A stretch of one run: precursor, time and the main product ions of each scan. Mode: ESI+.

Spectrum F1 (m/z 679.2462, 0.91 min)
337.1076 [62]
338.1079 [16]
365.0523 [5]
365.1366 [100]
365.2440 [4]
366.1375 [28]
367.1419 [8]
498.9160 [5]
514.5763 [4]
659.8834 [4]

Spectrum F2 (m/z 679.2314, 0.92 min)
337.1055 [54]
338.1118 [23]
365.1368 [100]
366.1415 [36]
367.1266 [11]
367.1732 [5]
439.0335 [5]
508.8862 [6]
532.9915 [5]
547.7577 [7]

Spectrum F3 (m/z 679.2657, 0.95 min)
116.0333 [3]
287.0052 [5]
337.1030 [37]
338.1107 [5]
365.1375 [100]
365.1830 [5]
366.1396 [24]
371.0694 [5]
511.5150 [3]
580.5842 [3]

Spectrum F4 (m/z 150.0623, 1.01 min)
105.0289 [100]
108.9827 [21]
131.0427 [19]
132.0014 [68]

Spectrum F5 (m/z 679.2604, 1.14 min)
311.1545 [4]
336.4031 [4]
337.1041 [80]
338.1122 [20]
365.1343 [100]
366.1416 [14]
416.9957 [4]
451.0650 [6]
540.9792 [6]
570.4601 [6]

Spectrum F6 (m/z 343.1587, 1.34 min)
105.0299 [21]
163.0723 [100]
164.0730 [11]
164.0985 [7]
174.9796 [8]
226.8868 [7]
249.0460 [7]
252.9443 [7]
268.9586 [16]
341.2586 [8]

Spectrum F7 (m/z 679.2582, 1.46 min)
223.0658 [4]
337.1045 [62]
338.1067 [13]
338.8867 [4]
365.1343 [100]
366.1366 [25]
367.1395 [4]
456.9336 [4]
531.9207 [5]
601.9830 [5]

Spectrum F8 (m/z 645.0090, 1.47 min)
282.0042 [20]
315.1023 [20]
337.1048 [100]
338.1030 [19]
367.9820 [17]
371.8827 [22]
477.8939 [15]
516.0074 [20]
546.5870 [24]
625.0018 [21]

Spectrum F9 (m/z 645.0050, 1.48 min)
149.0567 [15]
328.0197 [11]
334.0887 [12]
334.1334 [10]
335.0858 [13]
337.1103 [30]
387.0411 [15]
550.9362 [16]
609.3102 [12]
645.0137 [100]

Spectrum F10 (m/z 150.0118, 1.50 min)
105.0318 [100]
106.0188 [40]
131.9985 [26]
150.0097 [75]

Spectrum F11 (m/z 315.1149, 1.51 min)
105.0278 [12]
149.0565 [100]
150.0609 [20]

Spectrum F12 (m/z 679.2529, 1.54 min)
302.9402 [6]
337.1064 [92]
338.1128 [17]
365.1358 [100]
366.1349 [22]
367.0937 [7]
391.4784 [5]
490.3569 [5]
521.2746 [7]
622.0277 [5]

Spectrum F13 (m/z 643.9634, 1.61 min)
337.0969 [43]
353.1113 [30]
405.9251 [44]
427.9230 [30]
450.4125 [30]
485.4334 [32]
533.4848 [29]
602.0126 [100]
622.0198 [33]
640.9854 [32]

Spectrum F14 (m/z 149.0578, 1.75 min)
84.9530 [2]
105.0295 [16]
106.0305 [11]
132.0198 [3]
149.0571 [100]

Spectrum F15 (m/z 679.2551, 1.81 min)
288.0534 [9]
337.1062 [67]
338.1219 [15]
365.1360 [100]
366.1391 [38]
367.1370 [9]
381.9087 [8]
510.9229 [7]
535.9222 [8]
578.5339 [7]

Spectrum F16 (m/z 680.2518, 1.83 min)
282.0929 [3]
337.0311 [6]
337.1037 [35]
338.1013 [12]
361.9303 [5]
365.1356 [100]
366.1370 [12]
367.1389 [4]
464.8769 [4]
587.0533 [4]

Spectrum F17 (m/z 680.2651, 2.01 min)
337.1046 [63]
338.1079 [7]
365.1355 [100]
366.0865 [3]
366.1337 [19]
367.1436 [4]
462.9866 [3]
546.0500 [3]
547.9518 [4]
558.1575 [3]

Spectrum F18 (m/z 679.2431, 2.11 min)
337.1017 [29]
338.1179 [14]
365.1350 [100]
366.1405 [20]
367.1460 [6]
422.9818 [2]
445.4611 [3]
526.9852 [3]
599.2083 [2]
622.0304 [2]

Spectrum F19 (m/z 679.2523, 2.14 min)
337.1035 [46]
338.1092 [16]
341.9531 [6]
365.1346 [100]
366.1089 [5]
366.1404 [12]
367.1393 [5]
520.4800 [4]
573.3481 [6]
613.0414 [5]

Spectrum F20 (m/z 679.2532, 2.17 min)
337.1040 [59]
338.1081 [12]
365.1373 [100]
366.1439 [15]
367.1356 [5]
368.1502 [4]
373.2291 [5]
444.9073 [4]
481.8357 [5]
520.1070 [5]

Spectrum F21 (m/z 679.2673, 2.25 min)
337.1048 [46]
338.1071 [15]
365.1355 [100]
366.1380 [17]
367.1446 [3]
380.8571 [3]
493.2197 [3]
545.4366 [3]
588.8787 [3]
601.1892 [3]

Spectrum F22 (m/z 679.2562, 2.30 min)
268.0611 [4]
283.1208 [4]
337.1065 [50]
338.1096 [6]
365.1365 [100]
366.1383 [23]
367.1468 [8]
550.5240 [4]
604.2331 [5]
638.3491 [4]

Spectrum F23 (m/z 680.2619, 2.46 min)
337.1038 [80]
338.1067 [10]
339.1076 [5]
365.1379 [100]
365.1889 [8]
366.1374 [32]
445.4029 [4]
492.5222 [5]
525.9214 [4]
619.4542 [4]

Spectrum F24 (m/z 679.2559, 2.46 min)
311.0570 [2]
337.1034 [51]
338.1042 [13]
365.1343 [100]
366.1386 [23]
367.1365 [4]
406.0217 [2]
504.4471 [2]
514.8376 [2]
526.4127 [2]

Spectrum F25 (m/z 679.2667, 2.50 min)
337.1053 [68]
338.1060 [7]
339.1182 [5]
365.1382 [100]
365.3438 [4]
366.1413 [33]
367.1487 [5]
414.3551 [4]
509.8986 [4]
544.8972 [4]

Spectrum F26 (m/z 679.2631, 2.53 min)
337.1041 [49]
338.1049 [8]
365.1341 [100]
366.1434 [26]
370.0489 [3]
409.9481 [3]
481.3643 [3]
495.9927 [4]
500.0898 [3]
622.0388 [3]

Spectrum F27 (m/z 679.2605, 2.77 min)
256.1041 [4]
337.1055 [62]
338.1101 [9]
364.2417 [4]
365.1359 [100]
366.1367 [26]
407.2143 [4]
551.9916 [3]
622.9788 [4]
635.0488 [3]

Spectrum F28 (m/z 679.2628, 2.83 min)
336.0894 [3]
337.1048 [61]
338.1060 [15]
339.1110 [4]
365.1359 [100]
366.1365 [11]
522.9493 [3]
532.3834 [3]
535.3636 [3]
625.1767 [3]

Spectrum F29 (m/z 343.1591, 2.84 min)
105.0305 [21]
141.0778 [7]
149.0502 [7]
163.0723 [100]
164.0762 [16]
203.1105 [8]
246.8739 [6]
263.0856 [7]
330.1437 [7]
341.2718 [10]

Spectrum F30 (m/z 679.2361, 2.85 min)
337.1047 [51]
338.1100 [7]
365.1368 [100]
366.1371 [27]
396.0199 [2]
423.0106 [2]
520.4900 [2]
522.9510 [2]
543.9681 [2]
559.1423 [2]

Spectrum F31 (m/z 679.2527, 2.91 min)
337.1062 [50]
338.1038 [8]
359.0196 [3]
365.1343 [100]
366.1382 [24]
367.1458 [7]
368.9698 [2]
491.5952 [2]
568.9136 [3]
631.2646 [5]

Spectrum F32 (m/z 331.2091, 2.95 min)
105.0261 [5]
123.0381 [4]
128.9807 [5]
149.0577 [100]
150.0581 [7]
167.0083 [8]
230.9914 [5]
246.1603 [4]
329.1935 [11]
331.2091 [15]

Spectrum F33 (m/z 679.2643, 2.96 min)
115.0335 [4]
337.1060 [45]
338.1103 [7]
365.1375 [100]
366.1345 [18]
367.1351 [4]
477.0443 [3]
496.9163 [3]
594.4030 [3]
658.2582 [3]

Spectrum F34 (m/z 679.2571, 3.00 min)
337.1023 [35]
338.1156 [5]
365.1352 [100]
366.1407 [24]
412.2000 [2]
503.5153 [2]
568.3317 [2]
573.2875 [2]
622.0263 [2]

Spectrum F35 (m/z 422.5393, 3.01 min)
130.9972 [62]
132.0016 [57]
173.0807 [62]
233.0784 [72]
337.0950 [55]
362.9773 [53]
363.2202 [64]
376.0098 [49]
377.0204 [100]
420.2678 [51]

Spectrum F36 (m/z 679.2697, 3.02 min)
337.1036 [48]
338.1021 [13]
339.1138 [6]
347.0705 [3]
365.1366 [100]
366.1382 [22]
367.1444 [3]
402.8576 [3]
448.9980 [3]
536.8575 [3]

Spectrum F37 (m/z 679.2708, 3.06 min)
334.0973 [4]
337.1047 [49]
338.1069 [8]
339.1117 [4]
365.1375 [100]
366.1395 [29]
367.1377 [4]
408.0672 [3]
559.4747 [3]
576.6146 [4]

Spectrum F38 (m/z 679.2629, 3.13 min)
337.1069 [62]
338.1094 [12]
365.1347 [100]
365.2114 [3]
366.1410 [42]
388.9780 [3]
413.0026 [3]
486.0093 [4]
574.8848 [3]
603.1227 [4]

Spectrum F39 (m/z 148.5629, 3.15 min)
80.9874 [29]
88.0068 [20]
105.0281 [100]
131.0007 [26]
134.0163 [29]
144.0019 [30]
145.0556 [27]

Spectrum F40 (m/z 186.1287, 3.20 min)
93.0336 [13]
111.0683 [10]
144.9929 [8]
145.0981 [8]
146.9517 [9]
161.0051 [9]
163.1136 [100]
164.1138 [10]
181.1174 [26]
186.1266 [22]

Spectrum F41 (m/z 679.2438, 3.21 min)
151.9777 [2]
337.1036 [49]
338.1074 [14]
338.2657 [3]
354.9680 [2]
365.1371 [100]
366.1384 [30]
367.1337 [5]
406.0100 [2]
493.4440 [3]

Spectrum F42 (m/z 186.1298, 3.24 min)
94.0291 [7]
127.0902 [22]
129.0684 [7]
131.0005 [8]
145.1017 [23]
163.1134 [100]
180.0445 [7]
181.1236 [38]
183.0039 [10]
186.1314 [17]

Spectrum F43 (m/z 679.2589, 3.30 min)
173.0085 [3]
321.9700 [4]
337.1050 [54]
338.1115 [13]
365.1358 [100]
366.1415 [24]
404.4674 [3]
484.2708 [3]
507.0828 [3]
622.0305 [7]

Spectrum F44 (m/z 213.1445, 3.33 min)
106.0341 [8]
123.0793 [7]
131.9259 [16]
149.0531 [11]
150.0717 [7]
187.0472 [7]
187.9366 [6]
200.1049 [8]
203.2545 [7]
213.1448 [100]

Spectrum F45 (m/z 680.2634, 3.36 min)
332.0361 [2]
337.1059 [58]
338.1143 [8]
365.0676 [4]
365.1373 [100]
366.1375 [15]
367.1355 [2]
403.0348 [3]
523.2361 [3]
545.9254 [2]

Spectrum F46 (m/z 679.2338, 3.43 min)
119.0791 [4]
137.0191 [4]
337.1041 [42]
338.1087 [4]
339.1056 [5]
365.1369 [100]
366.1390 [31]
394.9826 [3]
503.9964 [3]
565.0793 [4]

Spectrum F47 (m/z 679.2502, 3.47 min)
155.1028 [3]
337.0411 [4]
337.1046 [45]
338.1046 [19]
339.1059 [3]
365.1354 [100]
366.1404 [25]
366.9470 [3]
367.1426 [3]
453.0120 [3]

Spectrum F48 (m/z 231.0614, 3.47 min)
105.0284 [100]
197.0072 [29]
198.0400 [40]
206.0191 [34]

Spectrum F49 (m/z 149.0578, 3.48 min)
105.0278 [12]
131.9974 [2]
132.9683 [3]
146.0339 [2]
149.0573 [100]

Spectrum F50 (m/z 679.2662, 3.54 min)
285.8431 [3]
313.0755 [4]
337.1046 [60]
338.1063 [17]
365.1364 [100]
366.1409 [29]
432.1337 [4]
502.1826 [3]
555.5659 [3]
622.0203 [3]

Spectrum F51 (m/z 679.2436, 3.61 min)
316.1905 [3]
337.1049 [50]
338.0983 [5]
365.0926 [3]
365.1356 [100]
366.1400 [20]
367.1438 [3]
447.0404 [3]
516.0581 [3]
632.6125 [3]

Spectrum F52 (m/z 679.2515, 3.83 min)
337.1059 [40]
338.1065 [12]
365.1374 [100]
365.1894 [4]
366.1390 [15]
367.1537 [5]
407.0670 [5]
560.1677 [4]
621.9169 [4]
634.0942 [4]

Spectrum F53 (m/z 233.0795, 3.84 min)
190.0355 [4]
209.0367 [5]
209.0703 [5]
215.0172 [10]
217.1166 [4]
218.0714 [7]
233.0759 [100]

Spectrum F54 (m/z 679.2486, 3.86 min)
241.9365 [4]
337.1049 [61]
338.1054 [15]
361.1637 [3]
365.1373 [100]
366.1403 [31]
367.1474 [5]
549.1495 [4]
588.0248 [3]
674.0430 [3]

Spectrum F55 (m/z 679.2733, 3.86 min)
241.0709 [4]
337.1049 [55]
338.1049 [17]
339.1097 [6]
365.1373 [100]
365.1869 [5]
366.1392 [33]
405.0312 [4]
423.0047 [4]
450.8624 [4]

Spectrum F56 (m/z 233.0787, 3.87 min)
101.9442 [5]
106.0355 [5]
117.9917 [5]
162.0025 [6]
167.9503 [6]
178.9982 [21]
209.0390 [7]
212.0037 [6]
214.9174 [11]
233.0775 [100]

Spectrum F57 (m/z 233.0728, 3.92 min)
81.0274 [100]
169.9407 [91]
188.0342 [81]
218.0722 [78]

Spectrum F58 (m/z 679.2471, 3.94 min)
337.1052 [48]
338.1084 [17]
363.7162 [4]
365.0903 [5]
365.1337 [100]
365.2182 [4]
366.1394 [31]
487.9824 [3]
596.9308 [3]
622.0247 [4]

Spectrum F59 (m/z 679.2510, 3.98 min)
337.1069 [72]
337.4082 [4]
338.1096 [12]
365.1356 [100]
366.1404 [26]
367.1312 [4]
436.1759 [4]
465.9747 [4]
473.5380 [4]
476.9021 [4]

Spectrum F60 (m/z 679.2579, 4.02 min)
117.9951 [4]
220.9436 [3]
243.0960 [3]
282.0879 [3]
337.1079 [46]
338.1052 [3]
365.1370 [100]
366.1382 [24]
408.0497 [3]
511.0009 [3]

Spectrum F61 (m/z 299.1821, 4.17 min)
195.1342 [6]
204.9747 [8]
232.9137 [9]
239.2397 [6]
251.0418 [6]
270.0846 [6]
274.9140 [7]
290.0102 [7]
297.1609 [7]
299.1839 [100]

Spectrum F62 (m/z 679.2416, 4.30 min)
243.1112 [3]
337.1048 [42]
338.1045 [14]
339.1067 [4]
365.1347 [100]
365.3616 [3]
366.0965 [3]
366.1425 [29]
367.1529 [5]
554.7636 [3]

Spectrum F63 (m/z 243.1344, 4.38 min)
105.0282 [5]
106.0345 [11]
157.9913 [9]
222.1741 [10]
228.1437 [8]
234.0944 [11]
243.1341 [100]

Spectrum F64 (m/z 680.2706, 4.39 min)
337.1061 [63]
338.1109 [22]
365.1367 [100]
366.1439 [20]
366.1778 [8]
367.1400 [7]
478.9907 [4]
517.3535 [4]
535.3848 [4]
540.2231 [4]

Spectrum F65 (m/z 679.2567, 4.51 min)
335.9688 [3]
337.1054 [42]
338.1134 [9]
365.1364 [100]
366.1380 [21]
367.1417 [6]
462.7343 [3]
494.0852 [3]
584.4378 [3]
677.0145 [3]

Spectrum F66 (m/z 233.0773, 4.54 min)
149.0129 [14]
174.1286 [5]
194.8883 [7]
197.0080 [7]
201.9471 [8]
212.0026 [5]
233.0767 [100]

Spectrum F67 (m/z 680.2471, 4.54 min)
236.9352 [3]
337.1055 [57]
338.1187 [8]
365.1379 [100]
366.1395 [26]
367.1405 [3]
367.2483 [3]
405.9691 [3]
560.4899 [4]
587.9465 [3]

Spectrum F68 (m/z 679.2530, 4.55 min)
113.0552 [3]
285.0700 [3]
285.8180 [3]
337.1061 [47]
338.1102 [17]
365.1362 [100]
366.1380 [24]
367.1388 [5]
592.0279 [3]
636.5941 [3]

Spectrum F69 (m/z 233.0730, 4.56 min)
89.9559 [100]
105.0271 [77]
109.0248 [60]
170.9543 [49]
175.0591 [60]
180.8988 [49]
193.9170 [66]
198.9664 [54]

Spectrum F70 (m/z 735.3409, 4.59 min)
129.0715 [10]
131.0773 [10]
338.1121 [8]
365.1344 [10]
367.1410 [9]
421.2345 [100]
422.2343 [24]
466.7682 [10]
491.9422 [9]
630.0365 [10]

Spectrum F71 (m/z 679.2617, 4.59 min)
285.0635 [4]
322.8830 [3]
337.1074 [83]
338.1024 [26]
364.1614 [4]
365.1347 [100]
366.1388 [25]
367.1470 [9]
511.5832 [4]
579.6684 [5]

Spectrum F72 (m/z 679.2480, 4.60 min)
198.9766 [4]
337.1030 [45]
338.1052 [9]
339.1199 [6]
365.0934 [5]
365.1367 [100]
366.1414 [31]
367.1405 [5]
369.9697 [3]
409.9598 [5]

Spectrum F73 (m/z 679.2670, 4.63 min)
337.1046 [51]
338.1066 [15]
365.1342 [100]
366.1411 [26]
394.0233 [2]
437.0669 [2]
453.1672 [2]
504.0208 [2]
641.1044 [3]
642.2938 [3]

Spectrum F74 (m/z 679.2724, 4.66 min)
337.1060 [64]
338.1087 [19]
361.0988 [4]
365.1387 [100]
366.1387 [33]
385.1190 [3]
405.0213 [3]
494.9513 [3]
504.9731 [3]
518.5493 [3]

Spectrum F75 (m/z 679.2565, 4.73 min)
231.0449 [3]
337.1042 [49]
338.1089 [16]
365.1370 [100]
366.1413 [18]
378.9993 [3]
415.0192 [3]
424.1812 [3]
524.9626 [3]
634.0883 [3]

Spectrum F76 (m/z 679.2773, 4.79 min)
149.0529 [3]
177.1145 [4]
307.0427 [2]
329.1190 [3]
337.1036 [44]
338.1050 [8]
365.1360 [100]
365.2747 [3]
366.1374 [31]
507.0237 [3]

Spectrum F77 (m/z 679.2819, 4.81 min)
319.1535 [3]
337.1032 [63]
338.0858 [5]
338.1084 [7]
365.1354 [100]
366.1419 [32]
367.1443 [4]
422.1295 [4]
475.0151 [4]
518.0605 [3]

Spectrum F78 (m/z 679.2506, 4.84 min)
155.0966 [3]
249.1411 [3]
337.1060 [43]
338.1117 [11]
357.8402 [3]
365.1357 [100]
366.1373 [22]
367.1371 [3]
486.4225 [3]
677.4883 [4]

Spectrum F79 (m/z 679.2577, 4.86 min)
233.0673 [3]
337.1064 [37]
338.1059 [5]
365.0634 [2]
365.1375 [100]
366.1421 [20]
367.1424 [2]
514.2286 [2]

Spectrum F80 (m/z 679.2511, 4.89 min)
249.1471 [2]
255.0493 [2]
337.1043 [37]
338.1064 [8]
361.2641 [3]
365.1353 [100]
365.8965 [2]
366.1401 [15]
367.1383 [7]
461.9036 [2]

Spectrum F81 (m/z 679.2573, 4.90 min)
337.1052 [57]
338.1049 [13]
339.1184 [6]
365.0769 [4]
365.1369 [100]
366.0437 [3]
366.1415 [24]
505.2922 [3]
530.8056 [3]
620.0452 [3]

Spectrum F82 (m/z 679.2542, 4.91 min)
337.1077 [46]
338.1082 [13]
365.1361 [100]
366.1377 [21]
380.3003 [3]
457.1305 [4]
542.0235 [3]
677.2599 [3]
677.4503 [3]
677.4868 [3]

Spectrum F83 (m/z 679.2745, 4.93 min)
146.9783 [3]
184.9729 [3]
243.1131 [3]
337.1056 [60]
337.8887 [3]
338.1110 [16]
365.1351 [100]
366.1379 [24]
367.1374 [4]
619.0042 [4]

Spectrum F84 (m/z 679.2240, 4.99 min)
283.1361 [2]
337.1043 [41]
337.2314 [2]
338.0927 [2]
338.1453 [2]
365.1367 [100]
366.1429 [23]
367.1361 [4]
369.1863 [2]
415.0074 [2]

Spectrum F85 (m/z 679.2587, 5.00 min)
336.9382 [2]
337.1029 [52]
338.1051 [15]
351.2522 [3]
365.1355 [100]
366.1386 [21]
367.1428 [4]
541.9023 [2]
661.3629 [2]
677.4147 [4]

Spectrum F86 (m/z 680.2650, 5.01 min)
233.0802 [2]
243.0839 [3]
337.1067 [48]
338.1274 [5]
356.1691 [2]
362.9789 [3]
365.1363 [100]
366.1382 [35]
371.7881 [3]
478.9887 [2]

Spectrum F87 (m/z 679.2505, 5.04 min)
247.1299 [3]
294.7847 [3]
305.1148 [2]
337.1032 [50]
338.1106 [12]
365.1369 [100]
366.1401 [26]
474.0774 [2]
677.4976 [2]

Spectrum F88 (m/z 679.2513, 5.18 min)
108.0814 [3]
243.0971 [3]
337.1066 [56]
338.1099 [15]
339.1350 [2]
353.2945 [2]
365.1353 [100]
366.1396 [28]
367.1670 [3]
556.1521 [3]

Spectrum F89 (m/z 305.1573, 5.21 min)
182.0408 [5]
195.9664 [11]
230.8708 [9]
235.0520 [5]
246.2016 [11]
303.0341 [9]
303.1780 [6]
305.1566 [100]

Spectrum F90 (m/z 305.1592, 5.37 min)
153.0344 [4]
261.1390 [5]
283.0257 [4]
285.0257 [5]
300.1627 [4]
305.1591 [100]

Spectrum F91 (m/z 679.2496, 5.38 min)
337.0456 [2]
337.1044 [45]
338.1069 [9]
339.1103 [2]
365.1350 [100]
366.1390 [31]
367.1412 [3]

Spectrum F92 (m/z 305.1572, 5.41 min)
200.9758 [10]
233.1043 [7]
249.1197 [5]
269.0787 [6]
298.9306 [7]
303.1437 [10]
303.1727 [10]
305.1544 [100]

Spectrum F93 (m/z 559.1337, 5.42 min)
223.0577 [4]
268.0120 [3]
284.9891 [3]
337.0999 [4]
357.0665 [5]
373.1025 [6]
392.3166 [3]
396.2921 [4]
516.2838 [3]
559.1296 [100]

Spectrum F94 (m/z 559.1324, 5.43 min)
223.0716 [3]
225.0617 [3]
299.0720 [2]
300.0645 [2]
371.0921 [2]
372.1033 [2]
372.2621 [2]
373.1009 [5]
374.1026 [2]
559.1306 [100]

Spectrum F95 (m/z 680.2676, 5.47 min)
337.1040 [46]
338.1068 [6]
365.1372 [100]
366.1390 [28]
368.1512 [3]

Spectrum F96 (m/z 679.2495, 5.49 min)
337.1042 [54]
338.1107 [10]
339.0966 [4]
350.7904 [2]
365.1362 [100]
366.1384 [17]
367.1423 [4]

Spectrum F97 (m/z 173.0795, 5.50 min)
112.0957 [7]
127.9381 [7]
173.0763 [100]

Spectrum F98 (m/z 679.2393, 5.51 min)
337.0608 [2]
337.1053 [54]
338.1079 [16]
339.1060 [2]
365.1361 [100]
366.1397 [23]
367.1441 [5]

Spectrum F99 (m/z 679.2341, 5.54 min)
177.0685 [2]
337.1054 [56]
338.1078 [16]
365.1360 [100]
366.0965 [2]
366.1414 [26]
367.1460 [4]

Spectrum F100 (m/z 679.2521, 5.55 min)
337.0504 [2]
337.1056 [46]
338.1078 [11]
339.1046 [2]
365.1367 [100]
366.1426 [19]
367.1436 [3]

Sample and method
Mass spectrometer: maXis
Study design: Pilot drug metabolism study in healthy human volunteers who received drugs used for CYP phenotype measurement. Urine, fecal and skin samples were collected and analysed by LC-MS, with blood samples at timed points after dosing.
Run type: blank
Title: DrugMetabolism
Repository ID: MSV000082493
